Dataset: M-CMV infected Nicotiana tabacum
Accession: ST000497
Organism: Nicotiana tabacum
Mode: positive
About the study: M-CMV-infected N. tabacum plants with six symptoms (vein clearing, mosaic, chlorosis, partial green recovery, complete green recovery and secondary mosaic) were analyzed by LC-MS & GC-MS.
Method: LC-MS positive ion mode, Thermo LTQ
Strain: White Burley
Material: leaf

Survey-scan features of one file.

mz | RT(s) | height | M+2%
168.0 | 63 | 2.6e5 | -
170.0 | 65 | 5.6e6 | 1
149.1 | 65 | 2.1e6 | -
338.9 | 65 | 2.4e5 | -
130.1 | 66 | 8.2e4 | -
240.2 | 67 | 3.7e5 | -
153.1 | 67 | 2.6e7 | 5
304.9 | 67 | 1.1e6 | 12
414.9 | 67 | 1.5e5 | 7
304.2 | 67 | 2.8e5 | -
124.1 | 68 | 1.4e5 | -
150.1 | 68 | 5.9e5 | -
356.1 | 69 | 9.8e4 | -
114.1 | 69 | 8.8e4 | -
240.2 | 69 | 2.1e5 | 7
179.2 | 69 | 1.9e5 | -
323.7 | 70 | 1.4e5 | -
195.1 | 70 | 9.3e4 | -
163.1 | 70 | 7.3e7 | 1
324.7 | 70 | 2.4e6 | 2
361.0 | 70 | 2.7e5 | -
323.1 | 70 | 1.0e5 | -
235.8 | 71 | 9.6e4 | -
93.0 | 73 | 6.7e5 | -
193.0 | 73 | 6.5e5 | -
222.1 | 73 | 4.6e5 | -
438.0 | 73 | 2.4e5 | 19
354.8 | 73 | 1.4e5 | -
144.1 | 76 | 1.6e5 | -
210.0 | 76 | 4.0e6 | 2
172.1 | 76 | 1.2e5 | 25
401.7 | 76 | 4.6e5 | -
515.4 | 76 | 3.4e5 | 7
202.2 | 77 | 6.3e5 | -
179.1 | 79 | 8.9e5 | -
124.0 | 79 | 3.1e5 | 3
357.2 | 79 | 1.1e5 | 9
161.1 | 79 | 7.2e6 | -
332.2 | 79 | 5.0e5 | -
256.2 | 79 | 1.1e5 | -
234.0 | 79 | 1.1e5 | -
322.0 | 79 | 1.1e5 | -
206.1 | 79 | 1.1e5 | -
147.0 | 80 | 3.0e5 | -
130.0 | 80 | 2.8e5 | -
515.4 | 80 | 1.3e5 | 8
290.0 | 80 | 1.3e5 | -
377.9 | 82 | 1.3e5 | -
186.1 | 82 | 5.7e6 | 1
138.0 | 82 | 4.4e6 | 1
371.0 | 82 | 6.5e5 | 5
323.0 | 82 | 1.1e5 | -
182.1 | 82 | 1.6e6 | 2
367.1 | 82 | 2.9e5 | 6
430.0 | 83 | 1.6e5 | -
245.1 | 83 | 1.0e6 | 3
489.0 | 83 | 5.8e5 | -
488.3 | 83 | 1.8e5 | -
330.2 | 84 | 1.0e5 | -
256.1 | 85 | 1.8e5 | 8
136.0 | 85 | 3.1e5 | -
119.0 | 85 | 1.3e5 | -
192.1 | 85 | 1.1e5 | -
205.0 | 87 | 3.0e5 | 5
176.1 | 88 | 1.3e5 | -
307.0 | 88 | 1.1e5 | -
132.0 | 89 | 4.8e6 | 1
166.0 | 89 | 8.3e4 | -
263.0 | 89 | 1.3e5 | -
268.1 | 90 | 1.6e5 | -
95.6 | 90 | 1.3e5 | -
135.0 | 92 | 2.6e7 | 1
269.0 | 92 | 1.3e6 | 2
208.0 | 92 | 9.6e4 | -
412.8 | 92 | 9.0e4 | -
348.2 | 92 | 3.4e5 | -
268.3 | 92 | 2.4e5 | -
132.0 | 92 | 4.3e6 | -
265.9 | 92 | 3.1e5 | -
284.1 | 93 | 1.8e5 | -
552.3 | 94 | 1.0e5 | -
180.1 | 94 | 8.4e4 | -
168.1 | 95 | 1.2e5 | -
95.4 | 95 | 8.0e4 | -
126.1 | 95 | 1.8e5 | -
210.0 | 96 | 9.8e4 | -
169.1 | 99 | 3.0e5 | 27
237.6 | 99 | 5.4e5 | -
474.5 | 99 | 2.6e5 | 6
88.1 | 99 | 2.1e5 | -
96.1 | 100 | 5.3e5 | -
270.1 | 101 | 9.2e4 | -
160.9 | 102 | 1.3e5 | -
307.0 | 102 | 1.2e5 | 11
88.0 | 102 | 2.2e7 | -
211.0 | 102 | 9.5e4 | -
238.1 | 103 | 1.8e5 | -
168.0 | 103 | 8.8e4 | -
95.8 | 104 | 4.3e5 | -
358.1 | 104 | 1.6e5 | 5
270.1 | 106 | 1.8e5 | 8
209.2 | 107 | 8.5e4 | -
96.1 | 107 | 6.2e5 | -
220.1 | 109 | 8.7e5 | 7
95.8 | 109 | 3.2e5 | -
439.1 | 109 | 1.2e5 | -
237.0 | 109 | 8.8e4 | -
185.0 | 112 | 9.0e4 | -
174.1 | 114 | 7.7e6 | 1
173.2 | 114 | 3.6e6 | -
347.1 | 114 | 3.4e5 | -
345.2 | 114 | 2.9e5 | -
346.1 | 114 | 2.7e5 | -
172.2 | 114 | 2.2e6 | -
171.2 | 114 | 8.0e5 | -
344.1 | 114 | 1.5e5 | -
243.3 | 114 | 1.4e5 | -
166.1 | 115 | 1.3e7 | 1
330.9 | 115 | 8.6e5 | 3
330.2 | 115 | 1.1e5 | -
188.1 | 115 | 1.0e5 | -
443.9 | 116 | 8.2e4 | 13
324.1 | 117 | 9.1e4 | -
122.0 | 119 | 1.9e7 | -
243.0 | 119 | 3.5e5 | -
348.1 | 121 | 1.2e5 | 7
212.1 | 122 | 1.4e5 | -
316.3 | 124 | 1.1e5 | 11
220.2 | 126 | 8.2e5 | 3
461.0 | 126 | 9.2e4 | 6
96.1 | 126 | 8.3e5 | -
234.2 | 126 | 1.0e5 | -
265.2 | 127 | 1.9e5 | 8
250.2 | 128 | 2.5e5 | -
95.7 | 129 | 3.3e5 | -
252.0 | 129 | 1.2e5 | -
448.4 | 129 | 2.4e5 | 4
229.0 | 129 | 9.3e4 | -
319.2 | 132 | 3.3e5 | 4
300.4 | 133 | 9.2e4 | -
298.2 | 134 | 1.2e5 | -
161.1 | 134 | 7.0e5 | -
306.1 | 134 | 8.1e4 | -
210.1 | 135 | 1.2e7 | 2
419.2 | 135 | 1.4e6 | -
418.3 | 135 | 5.3e5 | -
837.5 | 135 | 8.3e4 | -
209.3 | 136 | 1.0e6 | -
414.1 | 136 | 1.7e5 | -
205.1 | 137 | 4.0e6 | 1
409.1 | 137 | 3.5e5 | 5
316.3 | 138 | 3.6e5 | -
298.2 | 138 | 1.0e5 | -
256.1 | 139 | 1.7e5 | -
164.1 | 140 | 1.1e5 | -
295.2 | 140 | 8.4e4 | -
102.0 | 140 | 1.4e5 | -
194.0 | 140 | 1.1e5 | -
130.1 | 141 | 1.2e6 | -
387.1 | 141 | 1.0e5 | 12
202.9 | 141 | 9.8e4 | -
300.3 | 141 | 8.6e4 | -
318.2 | 143 | 1.2e5 | -
231.2 | 143 | 1.5e5 | -
96.1 | 144 | 7.2e5 | -
174.2 | 145 | 1.3e5 | -
374.0 | 147 | 1.1e5 | -
95.6 | 149 | 3.2e5 | -
114.0 | 152 | 4.9e5 | -
300.2 | 152 | 1.4e5 | -
95.7 | 154 | 4.9e5 | -
197.1 | 157 | 1.1e6 | -
198.1 | 157 | 3.0e5 | -
199.0 | 157 | 8.2e4 | -
404.0 | 157 | 4.0e5 | 6
195.9 | 157 | 1.5e5 | -
409.2 | 157 | 8.8e4 | -
284.1 | 158 | 1.2e5 | -
192.1 | 158 | 9.5e4 | -
169.1 | 159 | 3.7e6 | -
186.0 | 159 | 2.3e6 | -
170.1 | 159 | 9.2e5 | -
187.0 | 159 | 6.7e5 | -
191.1 | 159 | 3.3e5 | -
359.1 | 159 | 3.1e5 | -
360.1 | 159 | 1.5e5 | 12
358.4 | 159 | 1.5e5 | -
337.0 | 159 | 1.5e5 | 15
168.1 | 159 | 5.2e5 | -
353.0 | 159 | 2.3e5 | 9
375.2 | 159 | 1.3e5 | -
324.2 | 159 | 1.2e5 | -
376.2 | 159 | 8.3e4 | 10
185.1 | 160 | 9.8e6 | -
207.2 | 160 | 6.8e5 | -
201.3 | 160 | 3.2e5 | -
390.4 | 160 | 2.0e5 | -
291.2 | 160 | 1.1e5 | -
368.9 | 160 | 4.3e6 | 2
201.9 | 160 | 2.3e6 | -
391.1 | 160 | 8.6e5 | 4
367.6 | 160 | 2.2e5 | -
623.2 | 160 | 1.5e5 | 19
606.2 | 160 | 8.7e4 | -
368.2 | 161 | 5.6e5 | -
385.4 | 161 | 1.9e5 | -
96.2 | 162 | 1.0e6 | -
344.3 | 163 | 2.1e5 | 8
347.3 | 163 | 8.3e4 | -
195.9 | 164 | 1.0e5 | -
331.2 | 166 | 8.2e4 | -
398.3 | 166 | 1.9e5 | -
222.1 | 166 | 1.3e5 | -
272.8 | 166 | 1.3e5 | -
477.8 | 166 | 1.1e5 | -
200.1 | 167 | 3.4e7 | -
202.0 | 167 | 1.0e7 | 1
398.8 | 167 | 1.4e6 | -
400.9 | 167 | 8.6e5 | 16
231.3 | 167 | 1.0e5 | -
194.0 | 168 | 1.7e5 | -
199.1 | 168 | 1.0e5 | -
95.7 | 168 | 3.5e5 | -
370.1 | 170 | 1.5e5 | 8
169.1 | 170 | 2.3e5 | -
312.1 | 170 | 1.3e5 | -
188.1 | 172 | 1.3e5 | -
420.2 | 172 | 1.2e5 | -
293.2 | 173 | 9.9e4 | -
288.1 | 173 | 4.6e5 | -
388.3 | 173 | 1.8e5 | 18
219.2 | 173 | 1.6e5 | -
222.1 | 174 | 9.9e4 | -
312.0 | 174 | 1.9e5 | -
217.1 | 176 | 2.5e5 | -
377.3 | 178 | 2.8e5 | -
116.0 | 178 | 8.9e4 | -
246.1 | 179 | 9.8e6 | 1
244.1 | 179 | 9.6e6 | -
488.9 | 179 | 4.1e5 | -
486.8 | 179 | 2.8e5 | -
490.8 | 179 | 2.6e5 | 4
266.1 | 179 | 8.9e4 | -
268.0 | 180 | 9.0e4 | -
197.1 | 182 | 7.0e5 | -
196.1 | 182 | 7.0e5 | -
198.1 | 182 | 2.0e5 | -
213.0 | 182 | 1.5e5 | -
214.0 | 182 | 1.1e5 | -
218.1 | 182 | 9.9e4 | -
219.1 | 182 | 9.3e4 | -
432.4 | 182 | 2.9e5 | 8
406.1 | 183 | 2.1e5 | 7
252.3 | 184 | 1.2e5 | -
162.1 | 185 | 1.1e5 | -
370.1 | 185 | 8.6e4 | -
96.0 | 186 | 6.9e5 | -
201.1 | 188 | 1.3e5 | -
537.2 | 190 | 1.4e5 | -
476.4 | 190 | 1.2e5 | -
238.2 | 190 | 4.7e5 | -
449.3 | 193 | 1.3e5 | -
234.1 | 193 | 7.7e6 | 2
217.1 | 193 | 1.2e6 | -
455.0 | 193 | 7.6e5 | 5
239.1 | 193 | 4.1e5 | -
139.1 | 193 | 1.0e5 | -
704.1 | 193 | 9.5e4 | 14
448.3 | 193 | 8.1e4 | -
449.7 | 194 | 4.0e5 | -
95.6 | 195 | 3.8e5 | -
188.1 | 195 | 1.9e5 | -
266.1 | 196 | 7.8e5 | -
271.2 | 196 | 1.4e5 | -
520.4 | 197 | 9.7e4 | -
236.0 | 198 | 1.2e6 | 2
241.1 | 198 | 1.4e5 | -
159.1 | 198 | 8.3e4 | -
225.1 | 199 | 1.1e5 | -
321.1 | 200 | 9.4e4 | -
239.1 | 201 | 9.4e4 | -
704.2 | 201 | 8.3e4 | 11
96.1 | 202 | 1.2e6 | -
321.2 | 204 | 8.9e4 | -
473.5 | 205 | 1.5e5 | -
270.2 | 206 | 1.0e5 | -
298.1 | 206 | 9.9e4 | -
151.1 | 207 | 1.5e6 | 3
150.1 | 207 | 1.1e5 | -
197.1 | 208 | 2.0e5 | -
213.9 | 208 | 1.9e5 | -
192.1 | 208 | 8.6e4 | -
304.1 | 212 | 1.0e5 | -
389.3 | 213 | 9.0e5 | -
390.4 | 213 | 4.9e5 | 7
388.4 | 213 | 9.3e4 | -
218.2 | 214 | 1.2e6 | -
166.2 | 215 | 9.7e4 | -
204.1 | 216 | 9.1e5 | -
198.0 | 216 | 2.4e7 | -
199.0 | 216 | 6.5e6 | 2
203.1 | 216 | 3.2e6 | -
182.2 | 216 | 1.7e6 | -
180.3 | 216 | 1.3e6 | -
377.1 | 216 | 2.3e5 | -
315.1 | 216 | 1.1e5 | -
181.2 | 216 | 6.8e6 | -
377.8 | 216 | 9.9e5 | -
383.0 | 216 | 7.8e5 | 13
135.1 | 216 | 6.6e5 | -
151.1 | 216 | 2.5e5 | -
136.1 | 216 | 2.0e5 | -
382.1 | 216 | 1.6e5 | -
179.2 | 216 | 1.5e5 | -
360.3 | 216 | 9.9e4 | -
375.7 | 216 | 8.3e4 | -
197.2 | 217 | 3.2e6 | -
202.2 | 217 | 3.2e5 | -
446.0 | 217 | 1.4e5 | -
262.3 | 218 | 4.8e5 | 3
242.0 | 219 | 1.5e5 | -
225.1 | 219 | 8.1e4 | -
322.3 | 220 | 8.1e4 | -
164.2 | 221 | 2.0e5 | -
519.0 | 221 | 1.1e5 | -
95.9 | 222 | 6.2e5 | -
371.1 | 225 | 9.9e4 | 9
522.5 | 226 | 3.2e5 | -
523.4 | 226 | 2.3e5 | 17
280.1 | 228 | 1.5e5 | -
316.1 | 229 | 1.1e5 | -
105.8 | 229 | 1.0e5 | -
151.1 | 230 | 2.4e5 | -
167.0 | 230 | 1.7e5 | -
172.1 | 230 | 8.1e4 | -
150.1 | 230 | 8.4e5 | -
182.0 | 230 | 1.9e5 | -
180.1 | 230 | 3.1e5 | -
254.0 | 232 | 1.1e5 | -
473.5 | 234 | 9.1e4 | -
457.2 | 234 | 9.1e4 | -
95.6 | 235 | 5.1e5 | -
194.1 | 235 | 2.9e5 | -
228.0 | 236 | 2.4e5 | -
233.1 | 236 | 1.1e5 | -
206.1 | 238 | 2.9e5 | -
211.1 | 238 | 8.9e4 | -
195.9 | 239 | 1.7e5 | -
320.1 | 240 | 2.1e5 | 11
302.2 | 240 | 1.6e5 | -
325.3 | 240 | 9.3e4 | -
626.2 | 240 | 9.3e4 | -
319.1 | 240 | 3.8e5 | -
301.2 | 240 | 2.6e5 | -
324.3 | 240 | 2.2e5 | -
625.2 | 240 | 1.1e5 | -
300.2 | 240 | 8.4e4 | -
195.0 | 240 | 1.6e5 | -
221.9 | 241 | 5.0e5 | -
190.1 | 241 | 4.0e5 | -
227.2 | 241 | 2.2e5 | -
172.2 | 241 | 1.8e5 | -
204.1 | 241 | 1.3e5 | -
173.1 | 241 | 1.1e5 | -
823.3 | 244 | 2.6e5 | 12
845.5 | 244 | 8.1e4 | 21
181.1 | 247 | 4.5e5 | -
821.1 | 247 | 9.2e4 | -
837.9 | 247 | 9.6e4 | 20
96.0 | 248 | 9.8e5 | -
191.1 | 248 | 9.0e4 | -
209.1 | 251 | 3.4e5 | -
548.1 | 251 | 2.1e5 | 15
294.0 | 251 | 1.4e5 | -
553.4 | 251 | 1.3e5 | -
278.3 | 251 | 5.6e6 | 3
348.2 | 251 | 1.8e5 | 4
591.2 | 251 | 9.6e4 | -
342.2 | 253 | 1.4e5 | -
97.8 | 253 | 1.4e5 | -
212.0 | 254 | 1.9e6 | 3
95.6 | 254 | 3.3e5 | -
195.2 | 254 | 2.2e5 | -
217.1 | 254 | 9.1e4 | -
211.2 | 254 | 1.5e5 | -
309.1 | 255 | 1.4e5 | -
450.3 | 257 | 4.8e5 | 5
455.4 | 257 | 3.7e5 | 8
246.3 | 259 | 4.6e5 | -
318.1 | 259 | 4.0e5 | -
323.3 | 259 | 1.1e5 | -
290.3 | 260 | 1.9e5 | -
359.4 | 260 | 1.4e5 | 17
488.1 | 260 | 1.1e5 | -
372.1 | 262 | 1.2e5 | -
807.4 | 267 | 4.7e5 | 13
829.5 | 267 | 1.4e5 | 19
358.4 | 267 | 1.2e5 | -
96.7 | 269 | 3.6e6 | -
95.6 | 270 | 5.1e5 | -
